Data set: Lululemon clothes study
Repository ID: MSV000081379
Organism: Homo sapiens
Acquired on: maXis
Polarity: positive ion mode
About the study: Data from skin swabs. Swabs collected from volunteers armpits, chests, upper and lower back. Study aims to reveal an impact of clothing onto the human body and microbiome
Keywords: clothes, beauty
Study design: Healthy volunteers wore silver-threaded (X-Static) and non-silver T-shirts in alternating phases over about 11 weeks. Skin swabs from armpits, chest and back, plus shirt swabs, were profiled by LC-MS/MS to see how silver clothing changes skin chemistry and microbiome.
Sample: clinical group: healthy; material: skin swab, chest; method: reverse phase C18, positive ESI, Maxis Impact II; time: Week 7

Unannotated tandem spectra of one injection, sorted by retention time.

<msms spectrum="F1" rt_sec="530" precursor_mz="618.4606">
<m_z>115.074 115.111 117.091 173.154 174.157 175.133 231.195 233.174 291.217 349.259</m_z>
<intensity>340 837 977 1000 219 797 257 448 352 188</intensity>
</msms>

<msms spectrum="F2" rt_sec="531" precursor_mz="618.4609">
<m_z>101.096 115.075 115.112 117.091 173.153 175.132 176.138 231.196 233.174 291.216</m_z>
<intensity>138 234 709 1000 734 548 104 108 346 162</intensity>
</msms>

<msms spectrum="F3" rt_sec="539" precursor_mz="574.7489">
<m_z>101.099 115.079 115.115 117.094 118.097 173.157 175.137 233.182 251.190 291.225</m_z>
<intensity>189 156 754 888 112 331 1000 525 142 234</intensity>
</msms>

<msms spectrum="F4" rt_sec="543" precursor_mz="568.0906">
<m_z>115.085 115.118 116.121 117.097 173.163 174.166 175.142 176.141 233.185 234.190</m_z>
<intensity>160 373 262 1000 187 169 307 204 436 262</intensity>
</msms>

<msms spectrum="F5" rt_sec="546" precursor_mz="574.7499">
<m_z>81.037 101.104 115.084 115.121 117.100 173.167 175.145 231.210 233.191 291.235</m_z>
<intensity>154 179 86 323 1000 446 656 125 528 171</intensity>
</msms>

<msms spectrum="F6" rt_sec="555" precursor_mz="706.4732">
<m_z>115.128 117.105 173.173 175.152 215.195 233.202 247.836 349.301 407.210 704.545</m_z>
<intensity>709 963 1000 633 430 937 469 519 469 696</intensity>
</msms>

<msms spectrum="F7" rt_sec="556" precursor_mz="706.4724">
<m_z>117.107 157.143 174.090 175.156 233.209 447.352 648.217 657.585 666.875 704.557</m_z>
<intensity>741 435 494 694 1000 447 506 459 671 553</intensity>
</msms>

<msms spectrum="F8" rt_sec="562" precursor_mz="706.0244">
<m_z>99.098 115.097 115.131 117.111 135.123 173.184 174.183 175.164 233.217 349.318</m_z>
<intensity>195 242 464 758 245 930 206 1000 612 214</intensity>
</msms>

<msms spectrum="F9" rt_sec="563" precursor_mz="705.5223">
<m_z>101.114 115.133 117.112 173.184 175.165 176.168 231.241 233.217 234.226 291.263</m_z>
<intensity>213 1000 722 949 666 226 251 801 208 189</intensity>
</msms>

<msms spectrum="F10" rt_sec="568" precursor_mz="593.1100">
<m_z>81.051 115.100 115.137 117.116 173.192 175.171 231.245 233.226 349.336 465.438</m_z>
<intensity>171 306 329 1000 333 787 343 593 227 245</intensity>
</msms>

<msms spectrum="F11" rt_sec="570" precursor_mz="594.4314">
<m_z>81.050 115.137 117.118 118.123 173.193 175.172 233.227 234.235 291.281 407.384</m_z>
<intensity>327 655 977 392 322 900 1000 316 327 491</intensity>
</msms>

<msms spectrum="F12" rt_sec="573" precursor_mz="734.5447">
<m_z>101.122 115.140 117.119 173.197 174.200 175.173 231.225 231.253 291.287 349.347</m_z>
<intensity>211 191 711 1000 273 562 191 263 242 180</intensity>
</msms>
